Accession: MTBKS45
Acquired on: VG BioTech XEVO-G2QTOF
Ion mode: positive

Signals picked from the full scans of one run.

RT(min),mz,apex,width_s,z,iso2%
0.71,146.165,4.0e3,3,-,-
0.71,143.997,1.0e3,5,-,-
0.71,129.138,6.9e2,3,-,-
0.72,129.021,1.6e3,4,-,-
0.72,130.017,1.5e3,4,-,-
0.73,242.001,1.2e3,4,-,-
0.73,151.035,5.1e3,4,-,-
0.73,202.972,2.5e3,4,-,-
0.73,384.929,1.0e3,2,1,16
0.73,223.990,7.7e3,4,-,-
0.73,328.898,1.2e3,4,1,-
0.73,410.922,7.2e2,2,-,-
0.73,110.009,1.9e4,4,-,-
0.73,225.988,2.8e3,4,-,-
0.73,201.975,2.1e3,4,-,-
0.73,183.964,1.1e3,4,-,-
0.73,398.905,1.1e3,3,-,-
0.73,198.941,7.1e3,4,1,-
0.73,125.986,4.7e3,4,-,-
0.73,239.967,2.3e3,4,-,-
0.73,314.916,7.2e2,1,-,-
0.74,111.010,3.7e3,4,-,-
0.74,384.920,8.5e2,1,-,-
0.74,638.883,8.2e2,3,-,-
0.74,200.974,6.8e3,4,-,-
0.74,224.991,3.0e3,3,-,-
0.74,312.921,1.8e3,4,-,-
0.74,114.988,1.6e3,4,-,-
0.74,426.900,1.5e3,3,-,-
0.74,184.961,1.2e3,3,-,-
0.74,428.900,1.2e3,3,-,-
0.74,153.033,9.4e2,3,-,-
0.74,383.932,7.5e2,2,-,-
0.74,414.886,7.0e2,1,-,-
0.74,128.019,7.8e3,4,-,-
0.74,442.878,1.5e3,3,-,-
0.74,382.929,1.3e3,3,-,-
0.74,156.014,8.6e2,4,-,-
0.74,399.908,7.2e2,2,-,-
0.74,182.963,3.6e3,4,-,-
0.74,152.036,1.0e3,3,-,-
0.74,542.878,6.8e2,1,-,-
0.74,214.918,2.6e3,4,-,-
0.74,268.949,9.9e2,3,-,-
0.74,654.861,7.8e2,3,-,-
0.74,639.884,7.1e2,2,-,-
0.74,132.998,1.2e3,4,-,-
0.75,200.938,1.2e3,4,-,-
0.75,556.858,9.3e2,3,-,-
0.75,427.902,7.8e2,3,-,-
0.75,216.951,2.9e3,4,-,-
0.75,540.881,7.7e2,3,-,-
0.75,112.006,3.4e3,4,-,-
0.75,131.129,6.5e3,4,1,-
0.76,114.102,3.4e3,3,-,-
0.76,384.928,8.0e2,1,-,-
0.77,116.070,3.9e3,2,1,-
0.77,147.113,8.1e2,2,-,-
0.77,285.025,8.4e2,1,1,-
0.77,399.005,1.0e3,1,1,35
0.77,383.026,8.9e2,1,-,-
0.77,133.097,1.9e3,2,1,-
0.78,115.086,1.3e3,2,1,-
0.78,201.072,1.2e3,1,-,-
0.78,130.087,8.3e2,2,-,-
0.78,217.050,7.1e2,2,-,-
0.79,422.928,9.5e2,1,-,-
0.79,408.949,8.4e2,1,-,-
0.79,320.867,4.6e3,2,1,37
0.79,322.989,7.5e2,1,-,-
0.79,488.787,1.0e3,1,1,-
0.79,336.844,2.2e3,2,-,-
0.79,406.951,1.8e3,1,1,-
0.79,236.905,1.1e3,2,-,-
0.80,404.827,8.4e2,1,-,-
0.80,574.874,7.6e2,1,1,-
0.80,488.793,1.1e3,1,-,-
0.80,572.749,7.2e2,1,-,-
0.80,209.009,4.2e3,2,1,22
0.81,292.971,1.4e3,2,-,-
0.81,544.852,1.0e3,1,-,-
0.81,223.026,7.5e2,3,-,-
0.81,376.931,2.3e3,2,-,-
0.82,628.817,1.5e3,1,-,-
0.82,710.659,1.1e3,2,-,-
0.82,122.924,1.1e4,3,1,-
0.82,542.731,7.7e3,2,-,-
0.82,544.856,9.0e2,1,-,-
0.82,794.613,8.1e2,1,-,-
0.82,630.814,7.7e2,2,-,-
0.82,458.770,6.2e3,2,1,46
0.82,544.729,4.2e3,2,1,20
0.82,626.693,1.4e3,2,-,-
0.82,628.692,8.2e2,1,-,-
0.82,586.882,6.8e2,0,-,-
0.82,290.848,1.9e4,2,1,31
0.82,206.886,1.9e4,2,1,25
0.82,374.809,1.2e3,2,-,-
0.82,124.923,2.0e3,2,-,-
0.83,380.772,9.8e2,1,-,-
0.83,670.837,9.2e2,1,-,-
0.83,586.870,9.1e2,1,-,-
0.83,420.954,9.0e2,2,-,-
0.83,294.843,7.1e2,2,-,-
0.83,296.810,7.2e2,1,-,-
0.83,418.953,3.1e3,1,1,35
0.83,252.036,9.5e2,1,-,-
0.84,502.914,9.3e2,1,-,-
0.84,231.990,7.5e2,2,-,-
0.84,534.702,6.8e2,1,-,-
0.84,334.992,3.1e3,2,-,-
0.84,189.160,9.1e2,4,-,-
0.84,336.992,8.0e2,1,-,-
0.84,532.703,1.1e3,1,-,-
0.84,214.849,8.9e2,3,-,-
0.84,534.696,8.1e2,1,-,-
0.84,349.883,7.3e2,1,-,-
0.84,251.031,1.5e4,2,1,18
0.84,212.851,3.5e3,3,-,-
0.84,280.819,1.4e3,1,-,-
0.84,292.934,1.5e3,1,-,-
0.84,390.913,1.1e3,1,-,-
0.84,112.895,9.9e2,2,-,-
0.85,306.951,1.2e3,1,-,-
0.85,282.814,8.4e2,1,-,-
0.85,208.973,6.2e3,2,1,16
0.85,181.962,2.5e3,2,-,-
0.85,393.004,1.1e3,1,-,-
0.85,222.989,1.2e4,1,1,15
0.85,213.076,1.1e4,1,1,12
0.85,392.997,1.1e3,1,-,-
0.85,324.964,7.1e2,1,-,-
0.85,435.061,7.0e2,1,-,-
0.86,196.049,2.3e3,2,1,10
0.86,407.014,8.8e2,1,-,-
0.86,296.066,4.1e3,1,-,-
0.86,158.092,1.4e3,1,-,-
0.86,175.119,5.2e4,1,1,1
0.86,116.070,8.8e2,1,-,-
0.86,185.033,5.2e3,2,1,-
0.86,222.030,1.2e3,1,-,-
0.86,167.022,1.1e3,1,-,-
0.87,104.107,6.3e3,3,-,-
0.87,156.077,8.3e2,1,-,-
0.87,130.050,1.5e4,2,1,-
0.87,147.076,9.6e3,2,-,-
0.87,174.896,1.2e3,3,-,-
0.87,258.111,3.4e3,3,-,-
0.87,184.074,1.4e3,1,-,-
0.87,323.940,1.3e3,1,-,-
0.87,139.915,1.6e3,1,-,-
0.87,240.866,1.0e3,2,-,-
0.89,252.973,7.7e2,1,-,-
0.90,176.103,7.7e2,2,-,-
0.90,148.061,2.8e3,3,1,-
0.90,252.976,8.8e2,3,-,-
0.91,133.060,9.3e2,5,-,-
0.91,159.076,8.8e2,3,-,-
0.93,265.113,1.9e3,4,1,-
0.93,271.976,1.9e3,1,-,-
0.93,271.978,2.4e3,1,-,-
0.93,504.990,7.6e2,1,-,-
0.94,234.021,2.6e4,2,1,15
0.94,467.031,1.8e3,1,-,-
0.94,662.089,1.4e3,1,1,32
0.94,342.134,3.4e3,2,-,-
0.94,429.076,7.6e3,1,1,16
0.94,819.191,2.9e3,1,1,19
0.95,393.119,3.6e3,2,-,-
0.95,624.132,2.9e3,1,1,25
0.95,343.119,1.8e3,3,-,-
0.95,191.103,1.3e3,2,-,-
0.95,203.151,7.5e2,2,-,-
0.95,586.178,2.0e3,2,1,19
0.95,196.064,6.9e4,3,1,7
0.95,391.120,2.8e4,2,1,-
0.95,576.137,1.0e3,3,1,-
0.96,311.128,3.7e4,2,1,7
0.96,370.167,2.5e3,3,1,-
0.97,344.082,7.6e2,1,-,-
0.97,116.071,3.2e4,3,1,-
0.97,263.088,2.0e3,4,-,-
0.97,553.154,1.5e3,1,-,-
0.97,473.163,1.1e3,2,1,-
0.97,327.123,2.4e3,2,-,-
0.97,407.116,2.0e3,2,1,-
0.98,175.109,8.0e3,3,1,2
0.98,212.059,3.1e3,3,1,-
0.98,553.120,2.9e3,2,-,-
0.98,476.011,2.1e3,3,-,-
0.98,236.015,1.2e3,1,-,-
0.98,302.135,1.6e3,3,-,-
0.98,612.160,8.5e2,3,1,-
0.98,182.031,8.0e2,2,-,-
0.98,358.099,6.4e3,3,1,14
0.98,381.080,3.6e3,4,-,-
0.98,633.109,7.8e2,2,-,-
0.98,553.147,2.2e3,1,-,-
0.98,344.085,8.2e2,3,-,-
0.98,250.015,8.2e2,3,-,-
